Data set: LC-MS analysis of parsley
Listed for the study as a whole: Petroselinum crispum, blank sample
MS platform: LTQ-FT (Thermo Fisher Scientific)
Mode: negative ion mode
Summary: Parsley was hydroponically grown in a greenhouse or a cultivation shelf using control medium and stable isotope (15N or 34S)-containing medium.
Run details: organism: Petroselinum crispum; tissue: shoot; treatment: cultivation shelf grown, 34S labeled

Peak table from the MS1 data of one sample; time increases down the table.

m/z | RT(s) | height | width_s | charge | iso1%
611.6093 | 689 | 2.4e4 | 33 | - | -
516.8528 | 689 | 2.3e4 | 47 | - | -
876.5802 | 691 | 9.8e4 | 12 | - | -
622.6984 | 691 | 9.8e4 | 14 | - | -
792.6191 | 691 | 9.1e4 | 14 | - | -
614.7442 | 691 | 8.8e4 | 49 | - | -
212.9209 | 691 | 7.8e4 | 22 | - | -
675.7547 | 691 | 7.3e4 | 42 | - | -
690.9407 | 691 | 6.2e4 | 16 | - | -
552.7507 | 691 | 4.4e4 | 20 | - | -
1348.9404 | 691 | 4.4e4 | 47 | - | -
966.1320 | 691 | 4.1e4 | 43 | - | -
532.7921 | 691 | 4.1e4 | 16 | - | -
1381.8464 | 691 | 4.1e4 | 18 | - | -
789.6401 | 691 | 4.0e4 | 22 | - | -
519.7148 | 691 | 3.8e4 | 45 | - | -
482.1038 | 691 | 3.7e4 | 55 | - | -
1042.5052 | 691 | 3.5e4 | 14 | - | -
348.8958 | 691 | 3.5e4 | 11 | - | -
368.5039 | 691 | 3.2e4 | 14 | - | -
1036.5608 | 691 | 3.2e4 | 11 | 1 | 65
962.5390 | 691 | 3.1e4 | 12 | - | -
1022.5840 | 691 | 3.0e4 | 14 | - | -
1128.4658 | 691 | 3.0e4 | 10 | - | -
483.7242 | 691 | 2.9e4 | 45 | - | -
750.9936 | 691 | 2.8e4 | 40 | - | -
1106.5442 | 691 | 2.8e4 | 12 | - | -
1212.4276 | 691 | 2.5e4 | 8 | - | -
710.6540 | 691 | 2.5e4 | 16 | - | -
960.9702 | 691 | 2.3e4 | 32 | - | -
448.2623 | 691 | 2.2e4 | 43 | - | -
684.7403 | 693 | 1.2e5 | 16 | - | -
600.7798 | 693 | 1.1e5 | 16 | - | -
962.2562 | 693 | 1.1e5 | 43 | - | -
562.9556 | 693 | 1.1e5 | 49 | - | -
964.8366 | 693 | 1.0e5 | 45 | - | -
517.7205 | 693 | 1.0e5 | 53 | - | -
516.8184 | 693 | 9.6e4 | 18 | - | -
382.8415 | 693 | 9.3e4 | 18 | - | -
768.7016 | 693 | 9.2e4 | 16 | - | -
561.1995 | 693 | 8.7e4 | 47 | - | -
959.6894 | 693 | 8.1e4 | 45 | - | -
612.6507 | 693 | 7.6e4 | 53 | - | -
967.4307 | 693 | 7.4e4 | 43 | - | -
936.6248 | 693 | 6.8e4 | 16 | - | -
673.2266 | 693 | 6.6e4 | 49 | - | -
854.6613 | 693 | 6.5e4 | 14 | - | -
770.6997 | 693 | 6.5e4 | 16 | - | -
614.1674 | 693 | 6.4e4 | 18 | - | -
552.7626 | 693 | 6.4e4 | 13 | - | -
784.6756 | 693 | 6.2e4 | 18 | - | -
298.8801 | 693 | 6.1e4 | 16 | - | -
677.0268 | 693 | 5.8e4 | 47 | - | -
700.7143 | 693 | 5.7e4 | 18 | - | -
432.8571 | 693 | 5.7e4 | 14 | - | -
520.7175 | 693 | 5.3e4 | 47 | - | -
720.6832 | 693 | 5.1e4 | 16 | - | -
1020.5857 | 693 | 5.0e4 | 14 | - | -
938.6229 | 693 | 4.9e4 | 14 | - | -
686.7380 | 693 | 4.8e4 | 12 | - | -
972.5688 | 693 | 4.7e4 | 16 | - | -
560.7622 | 693 | 4.4e4 | 51 | - | -
481.1368 | 693 | 4.4e4 | 47 | - | -
1105.4850 | 693 | 3.5e4 | 18 | - | -
926.5944 | 693 | 3.5e4 | 9 | 1 | 73
518.8162 | 693 | 3.5e4 | 14 | - | -
518.4666 | 693 | 3.1e4 | 38 | 2 | 100
1104.5467 | 693 | 3.0e4 | 16 | - | -
561.6374 | 693 | 2.9e4 | 45 | - | -
518.7158 | 693 | 2.9e4 | 40 | - | -
345.4780 | 693 | 2.8e4 | 33 | - | -
518.0933 | 693 | 2.7e4 | 57 | 2 | 96
952.5984 | 693 | 2.7e4 | 14 | - | -
702.7125 | 693 | 2.6e4 | 16 | - | -
852.6639 | 695 | 1.0e5 | 16 | - | -
1124.1285 | 695 | 7.7e4 | 45 | - | -
888.6071 | 695 | 7.5e4 | 11 | - | -
563.8378 | 695 | 7.2e4 | 51 | - | -
757.7149 | 695 | 7.0e4 | 11 | - | -
1138.4955 | 695 | 6.8e4 | 11 | - | -
804.6460 | 695 | 6.3e4 | 12 | - | -
1056.5309 | 695 | 5.9e4 | 10 | - | -
841.6759 | 695 | 5.6e4 | 11 | - | -
602.7779 | 695 | 5.4e4 | 14 | - | -
1136.4968 | 695 | 5.2e4 | 12 | - | -
690.9331 | 695 | 5.2e4 | 13 | - | -
636.7233 | 695 | 5.1e4 | 18 | - | -
1125.8873 | 695 | 5.1e4 | 41 | - | -
589.7926 | 695 | 4.9e4 | 13 | - | -
925.6384 | 695 | 4.8e4 | 11 | - | -
846.0789 | 695 | 4.7e4 | 45 | - | -
675.7061 | 695 | 4.6e4 | 12 | - | -
1222.4572 | 695 | 4.5e4 | 11 | - | -
759.7140 | 695 | 4.4e4 | 9 | - | -
847.0749 | 695 | 4.2e4 | 43 | - | -
505.8314 | 695 | 4.1e4 | 13 | - | -
1220.4573 | 695 | 4.0e4 | 12 | - | -
614.1539 | 695 | 4.0e4 | 7 | - | -
758.6714 | 695 | 3.8e4 | 16 | - | -
839.1724 | 695 | 3.7e4 | 57 | - | -
759.6680 | 695 | 3.7e4 | 16 | - | -
840.1525 | 695 | 3.3e4 | 42 | - | -
552.7404 | 695 | 3.1e4 | 14 | - | -
690.9177 | 695 | 3.0e4 | 14 | - | -
1011.5971 | 695 | 2.8e4 | 11 | - | -
843.6747 | 695 | 2.8e4 | 9 | - | -
1129.4218 | 695 | 2.8e4 | 40 | - | -
1118.8852 | 695 | 2.7e4 | 48 | - | -
921.2381 | 695 | 2.6e4 | 11 | - | -
1012.5554 | 695 | 2.3e4 | 10 | - | -
368.4993 | 695 | 2.2e4 | 20 | - | -
607.8032 | 697 | 4.9e4 | 13 | - | -
691.7631 | 697 | 4.0e4 | 8 | - | -
927.6364 | 697 | 3.4e4 | 13 | - | -
450.7896 | 697 | 2.4e4 | 49 | - | -
560.9063 | 697 | 2.3e4 | 15 | - | -
392.9842 | 699 | 8.5e4 | 8 | - | -
225.0614 | 699 | 5.1e4 | 15 | - | -
673.7535 | 699 | 4.5e4 | 13 | - | -
614.1613 | 699 | 4.1e4 | 12 | - | -
523.8416 | 699 | 3.4e4 | 8 | - | -
309.0226 | 701 | 4.4e4 | 22 | - | -
225.0610 | 701 | 4.1e4 | 24 | - | -
312.9845 | 704 | 3.4e4 | 8 | - | -
614.2020 | 704 | 2.9e4 | 8 | - | -
471.0754 | 706 | 3.3e4 | 10 | - | -
325.1250 | 708 | 1.0e5 | 10 | - | -
487.1779 | 708 | 8.9e4 | 10 | 1 | 16
329.0868 | 708 | 3.7e4 | 6 | - | -
571.1394 | 708 | 2.8e4 | 8 | - | -
614.1839 | 708 | 2.7e4 | 20 | - | -
291.1308 | 710 | 2.7e4 | 8 | - | -
507.1565 | 710 | 2.6e4 | 10 | - | -
195.0503 | 712 | 3.5e4 | 10 | - | -
415.1566 | 712 | 3.4e4 | 10 | - | -
445.2036 | 716 | 2.9e4 | 9 | - | -
395.2148 | 716 | 2.3e4 | 11 | - | -
435.1355 | 718 | 3.6e4 | 10 | - | -
494.1752 | 718 | 2.9e4 | 10 | - | -
445.0991 | 718 | 2.3e4 | 10 | - | -
195.0504 | 720 | 9.9e4 | 17 | - | -
416.1407 | 720 | 9.0e4 | 12 | 1 | 15
195.0511 | 720 | 8.9e4 | 24 | - | -
244.0228 | 720 | 3.3e4 | 12 | - | -
466.9875 | 720 | 2.4e4 | 10 | - | -
331.0547 | 722 | 9.2e4 | 12 | - | -
215.0322 | 722 | 4.4e4 | 8 | - | -
337.0540 | 722 | 3.7e4 | 8 | - | -
237.0608 | 722 | 3.3e4 | 21 | - | -
1128.3240 | 722 | 2.4e4 | 11 | - | -
462.0421 | 722 | 2.4e4 | 10 | - | -
146.0455 | 724 | 9.2e4 | 14 | - | -
417.1248 | 724 | 5.4e4 | 13 | - | -
215.0325 | 724 | 5.2e4 | 14 | - | -
614.2076 | 724 | 2.8e4 | 17 | - | -
146.0461 | 724 | 2.6e4 | 11 | - | -
227.0768 | 726 | 5.1e4 | 7 | - | -
457.0960 | 726 | 3.7e4 | 10 | - | -
237.0616 | 726 | 3.5e4 | 45 | - | -
245.0428 | 726 | 3.2e4 | 16 | - | -
403.1485 | 726 | 3.0e4 | 9 | - | -
217.0299 | 726 | 2.7e4 | 14 | - | -
217.0480 | 728 | 5.5e4 | 5 | - | -
217.0480 | 729 | 8.4e4 | 17 | - | -
355.0878 | 729 | 3.7e4 | 21 | 1 | 18
219.0449 | 729 | 3.6e4 | 12 | - | -
179.0555 | 729 | 3.3e4 | 21 | - | -
439.0856 | 731 | 7.2e4 | 35 | 1 | 14
405.1247 | 731 | 6.1e4 | 16 | - | -
207.0503 | 731 | 5.4e4 | 18 | - | -
517.1406 | 731 | 4.1e4 | 17 | 1 | 22
427.1220 | 731 | 3.4e4 | 19 | - | -
421.1558 | 731 | 3.4e4 | 7 | - | -
526.1177 | 731 | 2.3e4 | 14 | - | -
223.0461 | 731 | 2.2e4 | 17 | - | -
377.1297 | 732 | 1.2e5 | 19 | 1 | 12
461.1272 | 732 | 4.7e4 | 13 | - | -
293.0640 | 732 | 2.5e4 | 17 | - | -
327.1404 | 732 | 2.3e4 | 15 | - | -
239.0770 | 734 | 3.2e4 | 19 | - | -
562.1982 | 736 | 7.1e4 | 12 | 1 | 21
165.0399 | 736 | 6.8e4 | 15 | - | -
513.1222 | 736 | 5.2e4 | 12 | - | -
690.9481 | 736 | 2.8e4 | 9 | - | -
409.1559 | 738 | 8.1e4 | 14 | 1 | 20
356.1197 | 738 | 7.1e4 | 26 | 1 | 14
537.1668 | 738 | 5.5e4 | 24 | - | -
399.1271 | 738 | 4.3e4 | 19 | - | -
255.0715 | 738 | 4.1e4 | 9 | - | -
219.0451 | 738 | 2.7e4 | 14 | - | -
552.7519 | 738 | 2.6e4 | 9 | - | -
461.1508 | 739 | 9.3e4 | 12 | - | -
419.1404 | 739 | 8.1e4 | 29 | - | -
207.0511 | 739 | 7.5e4 | 19 | - | -
528.1333 | 739 | 4.5e4 | 17 | - | -
421.1560 | 739 | 3.6e4 | 10 | - | -
525.0628 | 739 | 3.5e4 | 19 | - | -
207.0506 | 741 | 8.0e4 | 26 | - | -
811.2351 | 741 | 4.1e4 | 28 | 1 | 44
307.0431 | 741 | 3.9e4 | 16 | - | -
209.0668 | 741 | 3.5e4 | 15 | - | -
437.1507 | 741 | 2.7e4 | 5 | - | -
785.2320 | 741 | 2.2e4 | 12 | - | -
255.0722 | 743 | 7.5e4 | 16 | - | -
405.1249 | 743 | 4.3e4 | 14 | - | -
690.9697 | 743 | 4.1e4 | 33 | - | -
473.0909 | 743 | 4.0e4 | 10 | - | -
209.0660 | 743 | 3.4e4 | 17 | - | -
688.1703 | 743 | 3.1e4 | 9 | - | -
433.1195 | 743 | 3.0e4 | 10 | - | -
245.0432 | 743 | 2.9e4 | 29 | - | -
417.1248 | 744 | 1.0e5 | 17 | 1 | 15
317.1086 | 744 | 6.6e4 | 14 | - | -
165.0407 | 744 | 5.6e4 | 19 | - | -
379.1011 | 744 | 5.0e4 | 12 | - | -
733.2605 | 744 | 4.6e4 | 10 | - | -
447.1355 | 744 | 4.2e4 | 21 | - | -
685.0995 | 744 | 4.0e4 | 10 | - | -
1032.3019 | 744 | 3.5e4 | 9 | - | -
552.7687 | 744 | 3.3e4 | 22 | - | -
789.6661 | 744 | 3.0e4 | 24 | - | -
633.1283 | 746 | 1.0e5 | 10 | - | -
581.1934 | 746 | 7.9e4 | 17 | - | -
1137.2996 | 746 | 4.7e4 | 8 | 1 | 67
731.2451 | 746 | 4.0e4 | 12 | - | -
883.2694 | 746 | 3.6e4 | 10 | - | -
783.2171 | 746 | 3.4e4 | 12 | - | -
847.2924 | 746 | 3.4e4 | 9 | - | -
977.2619 | 746 | 2.9e4 | 9 | - | -
539.1826 | 746 | 2.8e4 | 12 | - | -
227.0764 | 748 | 1.2e5 | 14 | - | -
891.2831 | 748 | 1.0e5 | 10 | 1 | 30
945.2703 | 748 | 8.8e4 | 14 | 1 | 33
699.2193 | 748 | 7.4e4 | 12 | 1 | 23
593.1568 | 748 | 7.2e4 | 16 | - | -
1007.3305 | 748 | 6.9e4 | 10 | - | -
615.1538 | 748 | 3.7e4 | 12 | - | -
179.0556 | 748 | 3.6e4 | 12 | - | -
315.0931 | 748 | 3.4e4 | 21 | - | -
614.2185 | 748 | 3.1e4 | 10 | - | -
753.1700 | 748 | 2.9e4 | 10 | - | -
1105.5408 | 748 | 2.7e4 | 39 | - | -
165.0400 | 750 | 1.2e5 | 21 | - | -
1043.3084 | 750 | 1.1e5 | 10 | 1 | 37
244.0672 | 750 | 7.0e4 | 10 | - | -
943.2548 | 750 | 6.8e4 | 12 | 1 | 32
1215.3904 | 750 | 6.5e4 | 7 | 1 | 33
603.1250 | 750 | 5.4e4 | 14 | 1 | 23
1154.2907 | 750 | 4.0e4 | 7 | - | -
697.2039 | 750 | 3.3e4 | 14 | - | -
552.7770 | 750 | 3.0e4 | 42 | - | -
679.2158 | 750 | 2.9e4 | 16 | - | -
727.2143 | 750 | 2.3e4 | 16 | - | -
242.0514 | 751 | 8.5e4 | 7 | - | -
1173.3802 | 751 | 5.8e4 | 10 | - | -
771.2408 | 751 | 5.5e4 | 12 | 1 | 37
689.1908 | 751 | 3.1e4 | 9 | - | -
244.0675 | 753 | 9.3e4 | 20 | - | -
910.2902 | 753 | 7.1e4 | 11 | 1 | 30
908.2742 | 753 | 5.8e4 | 11 | 1 | 34
225.0614 | 753 | 5.8e4 | 15 | - | -
614.1996 | 753 | 4.1e4 | 40 | - | -
873.2131 | 753 | 2.9e4 | 9 | - | -
748.2370 | 753 | 2.6e4 | 7 | - | -
1274.3321 | 753 | 2.2e4 | 9 | - | -
770.1604 | 755 | 1.2e5 | 11 | 1 | 25
242.0518 | 755 | 8.4e4 | 19 | 1 | 12
812.1709 | 755 | 5.5e4 | 15 | - | -
1171.2798 | 755 | 4.2e4 | 11 | 1 | 58
331.0880 | 755 | 3.9e4 | 15 | - | -
1011.2416 | 755 | 2.4e4 | 7 | - | -
272.0623 | 757 | 9.7e4 | 17 | - | -
768.0600 | 757 | 4.9e4 | 12 | - | -
449.1510 | 757 | 3.6e4 | 24 | - | -
405.1079 | 757 | 3.4e4 | 9 | - | -
610.1240 | 757 | 2.8e4 | 9 | - | -
740.1504 | 757 | 2.6e4 | 19 | - | -
871.1123 | 757 | 2.6e4 | 9 | - | -
359.1195 | 757 | 2.3e4 | 17 | - | -
652.1342 | 757 | 2.2e4 | 12 | - | -
265.9920 | 758 | 2.3e4 | 14 | - | -
521.1726 | 760 | 5.1e4 | 21 | 1 | 21
507.0718 | 760 | 4.5e4 | 14 | - | -
477.0612 | 760 | 2.9e4 | 10 | - | -
605.1572 | 762 | 9.1e4 | 20 | 1 | 25
475.0456 | 765 | 3.2e4 | 8 | - | -
346.0991 | 767 | 6.3e4 | 10 | - | -
519.1568 | 767 | 6.1e4 | 8 | - | -
606.0077 | 767 | 3.6e4 | 8 | - | -
540.0372 | 767 | 2.3e4 | 6 | - | -
439.0859 | 768 | 9.5e4 | 10 | 1 | 14
579.1780 | 768 | 9.0e4 | 10 | - | -
650.1188 | 768 | 7.5e4 | 10 | 1 | 18
716.2101 | 768 | 6.0e4 | 8 | - | -
943.2553 | 768 | 4.2e4 | 8 | - | -
578.0977 | 768 | 3.9e4 | 8 | - | -
608.1085 | 768 | 3.6e4 | 17 | - | -
1009.2263 | 768 | 3.5e4 | 6 | - | -
357.1040 | 768 | 2.7e4 | 12 | - | -
719.2020 | 770 | 1.1e5 | 9 | 1 | 24
609.1884 | 770 | 7.7e4 | 10 | - | -
819.2614 | 770 | 5.9e4 | 8 | - | -
404.0951 | 770 | 4.7e4 | 13 | - | -
1123.3205 | 770 | 4.4e4 | 6 | - | -
699.2204 | 770 | 3.9e4 | 8 | - | -
488.0661 | 770 | 3.6e4 | 10 | - | -
1053.3383 | 770 | 3.0e4 | 9 | - | -
488.1622 | 770 | 2.4e4 | 20 | - | -
507.1488 | 774 | 2.3e4 | 15 | - | -
1074.8321 | 774 | 2.3e4 | 8 | - | -
727.2147 | 776 | 5.8e4 | 25 | - | -
1367.4637 | 776 | 5.5e4 | 21 | - | -
614.1907 | 778 | 4.3e4 | 13 | - | -
690.9630 | 778 | 4.0e4 | 18 | - | -
1381.8931 | 778 | 2.9e4 | 13 | - | -
1105.5223 | 778 | 2.5e4 | 21 | - | -
552.7701 | 779 | 3.7e4 | 19 | - | -
377.0858 | 781 | 4.6e4 | 27 | - | -
535.1518 | 781 | 4.1e4 | 20 | 1 | 34
387.1204 | 781 | 3.7e4 | 19 | - | -
729.2002 | 781 | 3.6e4 | 20 | 1 | 46
729.1914 | 781 | 3.6e4 | 19 | 1 | 19
387.1082 | 781 | 3.6e4 | 21 | - | -
697.2052 | 781 | 3.5e4 | 25 | - | -
503.1253 | 781 | 2.5e4 | 14 | - | -
431.1046 | 783 | 6.4e4 | 31 | - | -
614.2043 | 783 | 4.8e4 | 17 | - | -
426.1254 | 783 | 4.0e4 | 17 | - | -
683.2093 | 783 | 3.7e4 | 17 | - | -
1368.4665 | 783 | 3.2e4 | 19 | 1 | 48
417.1251 | 783 | 2.8e4 | 16 | - | -
502.5313 | 783 | 2.2e4 | 15 | - | -
690.9787 | 785 | 4.3e4 | 19 | - | -
729.2042 | 785 | 3.8e4 | 25 | 1 | 43
733.2066 | 785 | 3.1e4 | 15 | 2 | 81
341.1041 | 785 | 2.3e4 | 15 | - | -
533.1364 | 787 | 6.6e4 | 15 | 1 | 15
505.1413 | 787 | 4.7e4 | 21 | - | -
1348.9414 | 787 | 3.8e4 | 45 | - | -
145.8491 | 787 | 3.4e4 | 19 | - | -
729.2615 | 787 | 2.6e4 | 21 | - | -
389.1201 | 788 | 1.0e5 | 10 | 1 | 20
207.0512 | 788 | 4.3e4 | 18 | - | -
733.2399 | 788 | 2.5e4 | 21 | - | -
552.7862 | 790 | 3.5e4 | 14 | - | -
551.1723 | 792 | 3.2e4 | 13 | - | -
1074.3330 | 792 | 3.2e4 | 13 | 2 | 71
368.5274 | 792 | 2.5e4 | 19 | - | -
254.0516 | 795 | 4.3e4 | 17 | - | -
591.1780 | 795 | 4.2e4 | 11 | - | -
933.2949 | 795 | 4.0e4 | 11 | 1 | 39
1075.8268 | 795 | 3.6e4 | 9 | - | -
1246.3901 | 795 | 3.4e4 | 14 | 2 | 81
904.7658 | 795 | 2.9e4 | 13 | - | -
533.1411 | 795 | 2.8e4 | 28 | - | -
1217.4080 | 797 | 9.7e4 | 13 | 1 | 45
399.1144 | 797 | 7.0e4 | 22 | - | -
736.1363 | 797 | 5.1e4 | 15 | 1 | 35
106.6360 | 797 | 4.8e4 | 23 | - | -
1078.2547 | 797 | 3.1e4 | 17 | - | -
566.1583 | 797 | 2.3e4 | 14 | - | -
531.1569 | 799 | 1.1e5 | 26 | - | -
533.1850 | 799 | 6.9e4 | 26 | 1 | 23
533.1510 | 799 | 6.4e4 | 13 | 1 | 34
192.0587 | 799 | 4.8e4 | 13 | - | -
534.1651 | 799 | 4.8e4 | 13 | - | -
533.1889 | 799 | 3.8e4 | 21 | 1 | 41
533.1922 | 799 | 3.6e4 | 23 | - | -
711.2203 | 799 | 3.4e4 | 13 | - | -
839.1735 | 799 | 3.3e4 | 51 | - | -
533.1455 | 799 | 3.1e4 | 21 | - | -
893.3014 | 799 | 2.8e4 | 8 | - | -
565.1625 | 801 | 5.0e4 | 22 | - | -
1123.3211 | 801 | 4.5e4 | 16 | 1 | 46
1075.3247 | 801 | 4.0e4 | 18 | - | -
943.2566 | 801 | 2.6e4 | 17 | - | -
401.1303 | 803 | 6.2e4 | 16 | - | -
1199.3974 | 803 | 4.4e4 | 8 | - | -
925.2454 | 805 | 1.1e5 | 14 | 1 | 36
503.1621 | 805 | 1.1e5 | 14 | 1 | 23
750.2105 | 805 | 8.8e4 | 45 | - | -
192.0590 | 805 | 7.4e4 | 22 | - | -
690.9636 | 805 | 5.4e4 | 8 | - | -
614.1929 | 805 | 4.7e4 | 6 | - | -
289.0328 | 805 | 4.2e4 | 15 | - | -
480.4945 | 805 | 4.0e4 | 49 | - | -
552.7745 | 805 | 3.8e4 | 8 | - | -
789.6632 | 805 | 3.6e4 | 10 | - | -
237.0615 | 805 | 3.4e4 | 15 | - | -
516.9770 | 805 | 2.9e4 | 49 | 2 | 90
254.0519 | 805 | 2.9e4 | 17 | - | -
779.1863 | 805 | 2.6e4 | 17 | - | -
532.1606 | 805 | 2.3e4 | 19 | - | -
962.2564 | 807 | 1.1e5 | 49 | - | -
964.8362 | 807 | 1.0e5 | 47 | - | -
562.9554 | 807 | 9.7e4 | 51 | - | -
614.7439 | 807 | 8.9e4 | 49 | - | -
959.6902 | 807 | 7.8e4 | 47 | - | -
747.0959 | 807 | 7.7e4 | 47 | - | -
561.1996 | 807 | 7.5e4 | 51 | - | -
